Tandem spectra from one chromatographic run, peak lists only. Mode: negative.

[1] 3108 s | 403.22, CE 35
186.99/18% 267.25/21% 307.12/26% 310.94/33% 343.21/27% 357.30/72% 358.91/32% 375.90/19% 385.22/100% 402.86/33%

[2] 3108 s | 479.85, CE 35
431.81/32% 432.99/74% 434.17/89% 436.61/34% 438.36/26% 443.18/49% 444.24/47% 461.33/54% 462.17/100% 470.54/63%

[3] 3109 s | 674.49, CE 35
220.22/32% 529.05/31% 573.86/32% 628.17/100% 630.22/42% 639.59/37% 651.89/59% 655.82/92% 657.39/52% 665.33/54%

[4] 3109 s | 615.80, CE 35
283.06/17% 431.02/24% 471.08/22% 546.04/26% 568.98/70% 571.53/35% 580.21/40% 584.49/30% 595.97/20% 597.71/100%

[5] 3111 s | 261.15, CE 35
167.16/1% 181.06/1% 193.08/1% 199.06/1% 201.27/1% 214.97/7% 217.11/8% 243.11/100% 243.87/6% 245.15/2%

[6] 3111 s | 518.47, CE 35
274.08/36% 305.18/41% 433.96/36% 449.83/36% 460.43/32% 472.02/100% 473.16/34% 482.31/34% 488.49/100% 500.00/38%

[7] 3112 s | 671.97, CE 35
484.36/19% 536.57/8% 587.29/9% 610.54/18% 618.28/22% 625.76/22% 626.70/8% 636.39/17% 650.90/15% 653.44/100%

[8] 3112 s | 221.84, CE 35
97.00/8% 159.00/43% 165.21/6% 177.08/82% 177.87/8% 183.91/4% 195.43/8% 201.38/5% 203.72/100% 206.00/5%

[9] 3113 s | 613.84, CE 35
495.14/55% 499.17/78% 521.60/40% 525.25/36% 544.86/38% 567.13/100% 568.05/58% 589.26/61% 595.95/73% 596.63/57%

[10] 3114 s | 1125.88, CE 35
1021.88/14% 1067.83/100% 1093.90/77%

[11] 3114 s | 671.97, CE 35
262.72/35% 466.99/44% 570.13/25% 602.34/33% 615.21/100% 625.97/42% 635.41/24% 652.46/39% 653.60/65% 654.75/50%

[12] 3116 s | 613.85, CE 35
242.30/64% 310.82/61% 485.01/35% 491.42/38% 519.97/36% 551.69/42% 567.14/100% 575.87/68% 578.27/48% 595.37/88%

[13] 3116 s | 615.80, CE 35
413.48/19% 531.07/28% 557.62/28% 565.41/37% 570.13/71% 571.22/78% 583.50/23% 592.74/47% 597.12/84% 598.09/100%

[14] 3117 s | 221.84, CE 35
159.05/20% 177.15/28% 178.30/13% 180.34/9% 185.84/14% 192.25/11% 203.30/34% 203.96/100% 205.12/11% 222.10/19%

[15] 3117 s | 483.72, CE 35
339.10/28% 341.02/19% 437.10/56% 438.03/24% 439.23/69% 447.16/19% 448.40/25% 453.87/20% 465.37/100% 466.08/53%

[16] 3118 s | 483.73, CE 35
319.21/34% 388.11/25% 408.78/36% 437.12/30% 438.11/45% 439.33/34% 447.06/38% 460.18/37% 465.73/52% 475.02/100%

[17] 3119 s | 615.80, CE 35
340.06/18% 369.09/21% 400.24/36% 542.77/18% 569.55/49% 584.68/24% 597.04/60% 597.76/100% 600.84/20% 606.39/47%

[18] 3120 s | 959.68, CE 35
601.08/9% 758.05/100% 877.96/30% 915.53/14% 926.53/10% 931.21/14% 941.10/39% 959.56/32%

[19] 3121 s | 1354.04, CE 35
1333.31/100% 1337.70/98%

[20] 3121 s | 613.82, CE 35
295.05/43% 416.10/67% 482.21/56% 550.93/63% 557.86/77% 564.10/57% 569.21/74% 596.21/100% 604.43/70% 605.08/77%

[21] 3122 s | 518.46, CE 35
459.46/9% 472.15/30% 472.85/35% 475.07/17% 482.02/41% 482.96/18% 500.21/100% 501.03/20% 509.60/13% 518.84/13%

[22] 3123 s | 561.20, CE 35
247.93/38% 480.14/36% 504.58/27% 513.60/58% 514.97/100% 525.16/35% 537.57/58% 542.40/74% 543.51/99% 551.26/27%

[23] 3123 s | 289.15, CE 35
187.24/1% 188.86/1% 192.95/1% 227.10/2% 229.15/4% 245.09/4% 253.17/15% 259.00/2% 271.20/100%

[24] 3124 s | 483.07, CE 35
333.34/18% 408.92/21% 411.21/14% 415.12/16% 437.10/26% 439.18/25% 447.14/30% 448.06/17% 464.72/100% 482.77/24%

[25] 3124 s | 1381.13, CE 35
1047.75/18% 1323.33/100%

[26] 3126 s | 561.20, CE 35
292.81/28% 370.42/52% 465.08/26% 469.00/25% 474.62/25% 505.36/20% 515.14/51% 543.10/50% 543.86/100% 551.69/25%

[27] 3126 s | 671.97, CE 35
281.05/40% 625.58/49% 626.24/27% 628.03/77% 634.73/65% 640.62/69% 643.10/38% 653.81/37% 654.81/100% 657.27/36%

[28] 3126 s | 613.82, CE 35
406.58/54% 480.55/26% 518.27/24% 552.13/53% 565.32/44% 568.57/32% 569.53/100% 590.98/28% 595.29/27% 596.09/51%

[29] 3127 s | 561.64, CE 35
205.00/23% 263.03/23% 271.25/26% 323.08/23% 490.11/61% 515.00/93% 515.98/91% 532.90/33% 542.77/65% 551.80/100%

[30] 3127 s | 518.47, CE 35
315.23/24% 422.09/30% 455.24/28% 462.00/34% 471.99/42% 472.87/51% 475.42/41% 482.02/100% 483.18/73% 501.02/66%

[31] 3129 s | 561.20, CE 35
420.22/11% 458.22/15% 487.00/11% 515.15/100% 531.25/12% 537.39/13% 542.75/43% 543.72/40% 544.78/17% 552.02/14%

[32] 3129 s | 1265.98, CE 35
1006.08/4% 1046.08/5% 1106.05/100%

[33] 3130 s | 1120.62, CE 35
1065.13/70% 1083.85/28% 1101.96/100%

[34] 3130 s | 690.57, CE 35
291.06/16% 323.22/38% 575.89/12% 617.79/9% 625.94/15% 627.14/10% 644.77/38% 667.32/100% 673.10/39% 681.24/23%

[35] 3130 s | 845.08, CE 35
487.89/11% 611.17/28% 638.73/13% 748.94/14% 752.08/52% 766.93/17% 780.39/26% 798.46/18% 803.65/34% 826.68/100%

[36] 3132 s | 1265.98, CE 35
1005.84/38% 1106.09/100% 1139.90/47%

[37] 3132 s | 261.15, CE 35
215.03/2% 216.96/4% 224.98/3% 243.15/100% 244.05/1% 245.15/3%

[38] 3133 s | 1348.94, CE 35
1256.39/100% 1333.16/16%

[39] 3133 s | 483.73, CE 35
357.28/18% 437.12/100% 438.08/46% 444.93/24% 448.16/39% 465.42/55% 466.11/54% 468.67/28% 474.73/20% 483.87/36%

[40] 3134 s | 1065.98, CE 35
806.14/15% 905.99/100% 1000.20/7% 1022.40/4% 1043.36/17% 1048.32/8% 1050.72/35%

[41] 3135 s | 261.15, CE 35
215.06/10% 217.03/3% 220.20/1% 225.02/1% 243.13/100% 243.86/3% 245.31/2%

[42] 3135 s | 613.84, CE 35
439.08/27% 473.44/29% 505.20/23% 517.26/67% 528.16/28% 566.89/53% 567.81/22% 585.02/60% 595.40/100% 609.43/39%

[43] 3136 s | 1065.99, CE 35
644.23/10% 906.27/100%

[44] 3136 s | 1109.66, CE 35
952.48/100%

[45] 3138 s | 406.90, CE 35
292.98/23% 310.94/100% 344.47/4% 360.42/7% 361.20/11% 363.04/7% 370.15/9% 371.30/11% 389.15/33% 390.12/5%

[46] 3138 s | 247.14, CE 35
86.91/1% 177.05/2% 203.01/3% 205.02/2% 211.10/2% 218.02/1% 229.18/100%

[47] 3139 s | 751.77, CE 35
575.23/32% 603.29/36% 627.08/24% 659.63/79% 691.87/45% 697.23/48% 705.92/36% 707.54/73% 719.62/23% 733.97/100%

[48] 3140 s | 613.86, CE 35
333.18/58% 387.40/92% 413.56/94% 441.39/77% 524.14/59% 567.75/100% 578.42/71% 582.37/89% 594.51/58% 595.38/73%

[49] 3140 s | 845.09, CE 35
658.35/8% 687.35/12% 748.09/6% 776.32/15% 802.42/7% 808.64/68% 821.20/63% 825.06/42% 826.63/100% 838.28/8%

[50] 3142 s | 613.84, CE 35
294.75/31% 449.40/36% 526.32/30% 553.55/42% 567.65/77% 568.54/93% 570.25/46% 577.27/48% 595.95/100% 605.88/74%

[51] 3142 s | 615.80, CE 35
359.45/16% 523.24/17% 526.01/16% 535.39/17% 555.14/16% 567.30/18% 579.10/54% 597.28/64% 597.97/100% 598.84/25%

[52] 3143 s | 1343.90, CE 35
1258.97/40% 1287.15/100%

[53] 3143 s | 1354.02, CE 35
1292.56/100%

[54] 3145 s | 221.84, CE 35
99.16/5% 175.22/13% 176.03/8% 177.24/22% 185.92/9% 193.33/21% 203.05/16% 203.84/100% 204.74/41% 206.07/9%

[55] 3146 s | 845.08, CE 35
600.94/19% 730.79/30% 797.71/30% 798.54/65% 809.23/100% 813.05/16% 826.96/35% 835.70/62% 837.77/21% 839.03/44%

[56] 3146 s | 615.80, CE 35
468.40/21% 547.99/22% 557.05/38% 569.04/18% 569.84/23% 571.93/16% 597.28/100% 598.00/70% 599.41/48% 606.74/53%

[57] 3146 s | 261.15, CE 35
215.02/2% 217.07/3% 225.01/3% 233.06/1% 243.14/100% 243.79/2%

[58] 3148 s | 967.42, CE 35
562.96/64% 806.36/39% 807.14/48% 856.29/37% 870.36/59% 906.43/38% 921.60/70% 922.96/57% 934.20/71% 945.10/100%

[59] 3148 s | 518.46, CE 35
389.72/29% 423.35/21% 434.96/19% 461.96/23% 471.95/36% 473.15/25% 474.09/59% 498.36/23% 499.96/100% 504.00/21%

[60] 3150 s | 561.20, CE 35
341.46/22% 458.31/21% 471.15/19% 493.54/24% 497.89/35% 498.82/22% 515.14/100% 538.64/28% 542.91/74% 543.55/58%

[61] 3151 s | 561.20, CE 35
402.85/34% 475.17/32% 487.47/28% 514.82/58% 517.87/27% 525.11/95% 532.89/48% 542.94/100% 543.86/74% 551.78/58%

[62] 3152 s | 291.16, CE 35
178.98/10% 213.24/5% 229.16/11% 231.16/5% 245.03/8% 248.99/5% 255.16/19% 271.03/5% 272.52/13% 273.26/100%

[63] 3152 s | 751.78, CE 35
504.58/22% 602.15/24% 615.68/13% 617.19/58% 699.74/25% 704.68/42% 705.97/30% 715.54/18% 733.38/100% 751.66/93%

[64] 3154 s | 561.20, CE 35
392.08/43% 431.11/25% 459.70/25% 514.95/100% 515.62/47% 517.10/39% 525.14/54% 533.36/66% 542.83/40% 551.90/47%

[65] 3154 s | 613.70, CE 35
272.31/11% 293.09/25% 524.33/13% 550.29/11% 567.13/40% 567.85/23% 591.90/21% 594.79/43% 595.77/100% 598.84/18%

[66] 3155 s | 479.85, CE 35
382.80/54% 433.31/100% 434.17/63% 443.44/42% 444.27/82% 447.30/52% 450.91/41% 456.58/54% 462.06/90% 470.54/58%

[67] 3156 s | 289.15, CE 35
227.24/4% 229.26/2% 243.11/1% 245.00/6% 253.10/11% 271.20/100% 273.26/2%

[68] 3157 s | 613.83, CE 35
473.20/37% 554.44/28% 567.14/39% 568.24/73% 569.10/57% 570.84/31% 577.99/31% 595.14/100% 595.92/83% 605.08/29%

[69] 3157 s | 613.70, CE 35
433.78/38% 515.21/40% 551.06/73% 567.02/55% 568.11/75% 570.18/42% 595.28/100% 595.92/100% 604.24/65% 604.91/40%

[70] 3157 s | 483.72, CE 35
204.01/16% 334.91/12% 409.31/17% 437.07/100% 437.93/58% 443.41/17% 445.00/26% 448.18/74% 465.19/34% 465.92/37%

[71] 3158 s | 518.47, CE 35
405.23/31% 446.28/19% 472.49/37% 473.24/27% 475.15/15% 482.42/15% 488.95/14% 494.85/16% 500.01/100% 501.00/77%

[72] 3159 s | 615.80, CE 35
374.12/87% 519.48/80% 542.17/70% 547.27/100% 548.98/85% 569.05/84% 572.60/85% 597.15/93% 597.89/77% 615.74/73%

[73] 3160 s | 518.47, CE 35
305.05/36% 399.38/19% 456.13/19% 472.15/55% 473.21/36% 482.28/100% 494.92/26% 500.02/49% 501.04/93% 509.07/24%

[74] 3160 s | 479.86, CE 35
320.19/35% 399.25/44% 433.13/78% 436.25/60% 443.26/81% 444.36/63% 448.07/31% 456.99/85% 459.36/62% 461.67/100%

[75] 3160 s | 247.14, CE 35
160.86/1% 184.85/2% 187.17/4% 201.18/2% 203.40/2% 204.76/5% 210.62/2% 229.07/100% 229.69/5%

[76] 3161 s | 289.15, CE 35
175.24/1% 185.15/2% 227.19/6% 229.20/3% 243.18/2% 245.12/8% 253.22/17% 271.18/100% 272.01/2% 273.01/4%

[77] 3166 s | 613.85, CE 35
430.17/58% 544.74/50% 552.94/47% 567.42/74% 568.04/36% 571.11/99% 577.20/50% 595.06/100% 596.17/37% 605.32/80%

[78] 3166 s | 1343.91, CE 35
1325.61/100% 1344.05/39%

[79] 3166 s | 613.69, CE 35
492.81/39% 546.04/42% 562.87/23% 566.97/53% 567.78/48% 569.88/23% 577.02/31% 577.89/28% 595.05/100% 604.23/85%

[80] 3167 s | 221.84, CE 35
112.81/6% 154.92/4% 175.07/2% 175.98/2% 177.07/5% 179.08/4% 193.57/6% 203.68/100% 205.02/2% 221.75/2%

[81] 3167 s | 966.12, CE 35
750.11/18% 767.72/13% 805.88/100% 901.79/16% 903.13/5% 934.49/7% 939.48/21% 946.30/12%

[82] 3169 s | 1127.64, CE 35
945.34/100%

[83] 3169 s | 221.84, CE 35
97.12/8% 109.06/11% 125.36/9% 164.30/10% 176.94/9% 186.16/11% 191.23/11% 203.23/33% 203.90/100% 205.11/9%

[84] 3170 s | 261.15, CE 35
215.05/5% 216.93/6% 243.21/100% 244.05/2% 245.15/2%

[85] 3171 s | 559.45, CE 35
402.33/28% 496.31/19% 512.89/25% 513.98/27% 514.75/15% 515.36/21% 536.56/16% 540.44/28% 541.21/100% 541.90/30%

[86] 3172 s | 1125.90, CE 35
744.38/5% 1034.57/7% 1080.52/27% 1084.64/100%

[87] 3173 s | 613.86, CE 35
513.46/36% 566.95/46% 567.97/100% 569.26/55% 570.06/46% 570.90/42% 577.45/41% 595.23/41% 605.24/32% 613.51/29%

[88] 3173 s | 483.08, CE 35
335.09/21% 356.48/15% 383.24/16% 401.18/16% 415.14/16% 436.25/16% 437.08/100% 448.18/16% 465.15/55% 474.15/36%

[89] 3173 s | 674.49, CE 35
380.34/20% 512.00/25% 556.69/24% 592.45/18% 627.93/100% 636.19/36% 651.33/22% 655.71/47% 657.01/18% 674.85/22%

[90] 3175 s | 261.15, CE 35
110.80/1% 214.95/4% 217.08/2% 225.77/1% 243.11/100% 243.79/3% 245.07/3%

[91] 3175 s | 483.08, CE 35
384.30/38% 420.41/17% 425.08/17% 436.29/26% 437.21/100% 438.21/16% 440.43/37% 445.22/15% 464.99/91% 473.27/16%

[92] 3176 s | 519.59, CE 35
371.19/39% 435.30/29% 456.24/30% 473.05/100% 473.87/43% 482.14/28% 483.02/31% 487.36/28% 501.17/97% 502.12/35%

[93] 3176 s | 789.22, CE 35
494.22/24% 723.13/20% 723.74/30% 726.34/24% 743.01/100% 748.55/28% 752.93/35% 771.13/36% 771.80/22% 780.35/23%

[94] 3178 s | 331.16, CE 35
217.02/3% 234.96/46% 269.24/34% 285.09/13% 287.01/12% 288.06/4% 295.19/18% 310.95/4% 313.13/100% 325.17/4%

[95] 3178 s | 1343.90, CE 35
1095.71/100%

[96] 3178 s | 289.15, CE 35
151.18/1% 209.22/1% 227.30/2% 245.06/2% 253.22/16% 255.24/4% 261.48/1% 271.22/100%

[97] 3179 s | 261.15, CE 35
215.01/3% 216.96/6% 238.50/1% 243.13/100% 245.19/2%

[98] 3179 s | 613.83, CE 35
421.13/41% 440.10/36% 480.29/90% 554.81/47% 577.00/38% 577.75/52% 590.55/100% 591.42/35% 593.40/27% 595.12/65%

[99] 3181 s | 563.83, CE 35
419.12/22% 431.22/55% 462.10/22% 499.95/25% 504.03/20% 517.80/100% 528.23/42% 544.96/76% 546.22/51% 554.52/70%

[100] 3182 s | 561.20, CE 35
371.00/36% 414.79/34% 484.11/26% 500.07/30% 514.59/49% 515.38/100% 515.98/31% 542.40/45% 543.02/72% 551.40/30%

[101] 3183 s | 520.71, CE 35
280.79/17% 357.12/29% 424.14/32% 430.46/24% 452.08/19% 474.17/76% 474.99/68% 484.06/55% 502.05/34% 502.82/100%

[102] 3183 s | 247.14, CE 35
227.38/1% 229.16/100% 231.33/3%

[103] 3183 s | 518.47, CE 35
260.90/14% 370.77/14% 422.21/19% 472.06/100% 473.70/29% 474.87/35% 482.16/77% 500.17/24% 501.09/29% 509.44/26%

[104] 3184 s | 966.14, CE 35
635.78/16% 644.12/22% 806.02/100% 825.92/3% 835.43/20% 852.20/18% 904.34/6% 918.51/11% 919.81/5% 924.87/20%

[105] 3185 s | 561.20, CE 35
485.37/15% 515.17/38% 515.79/17% 516.85/28% 520.54/18% 525.22/40% 534.44/21% 538.49/20% 543.10/100% 551.30/22%

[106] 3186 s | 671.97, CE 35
415.33/23% 527.42/100% 585.81/48% 625.40/99% 641.26/27% 649.42/42% 654.15/39% 655.04/66% 657.21/35% 667.24/38%

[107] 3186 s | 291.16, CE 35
143.14/4% 194.97/3% 213.28/16% 229.25/10% 247.01/8% 255.23/11% 257.30/5% 271.21/9% 273.13/100% 273.88/2%

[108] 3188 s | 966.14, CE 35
645.83/16% 806.01/100% 868.16/27% 899.57/43% 903.20/24% 928.23/10% 943.07/46% 946.80/25% 948.79/81% 950.25/11%

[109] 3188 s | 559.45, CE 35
245.12/18% 485.63/17% 487.22/18% 497.57/35% 513.02/28% 515.07/38% 541.02/100% 542.11/30% 550.01/22% 550.92/28%

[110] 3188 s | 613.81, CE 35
450.31/23% 471.93/18% 525.38/24% 529.27/41% 550.63/24% 566.84/60% 568.00/59% 570.15/30% 595.24/100% 596.07/57%

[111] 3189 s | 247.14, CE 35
166.92/1% 201.04/1% 203.06/1% 211.16/2% 229.12/100% 231.17/2%

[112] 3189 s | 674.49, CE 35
412.93/38% 540.33/64% 583.91/39% 631.59/45% 633.35/48% 638.08/56% 651.15/87% 652.08/57% 656.89/100% 665.16/74%

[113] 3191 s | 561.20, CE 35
375.28/22% 471.44/32% 505.46/23% 514.89/91% 517.27/28% 525.50/22% 542.66/34% 543.54/100% 551.42/28% 552.74/43%

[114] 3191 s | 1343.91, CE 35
1258.75/100%

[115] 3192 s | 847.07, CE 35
398.60/24% 551.06/38% 788.85/43% 799.86/91% 803.30/80% 810.52/56% 814.64/51% 823.99/83% 828.59/100% 833.79/53%

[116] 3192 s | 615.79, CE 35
359.08/30% 501.20/18% 569.22/33% 571.35/64% 577.55/22% 580.04/21% 596.91/90% 598.00/100% 606.01/31% 607.23/21%

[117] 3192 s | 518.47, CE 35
283.63/20% 378.10/42% 465.39/37% 472.15/100% 472.86/52% 475.02/34% 482.07/90% 490.30/20% 500.24/87% 509.85/35%

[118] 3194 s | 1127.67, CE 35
949.13/27% 999.50/23% 1043.22/11% 1074.89/80% 1109.65/100%

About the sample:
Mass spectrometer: LTQ-FT (Thermo Fisher Scientific)
This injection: a blank or control run
Data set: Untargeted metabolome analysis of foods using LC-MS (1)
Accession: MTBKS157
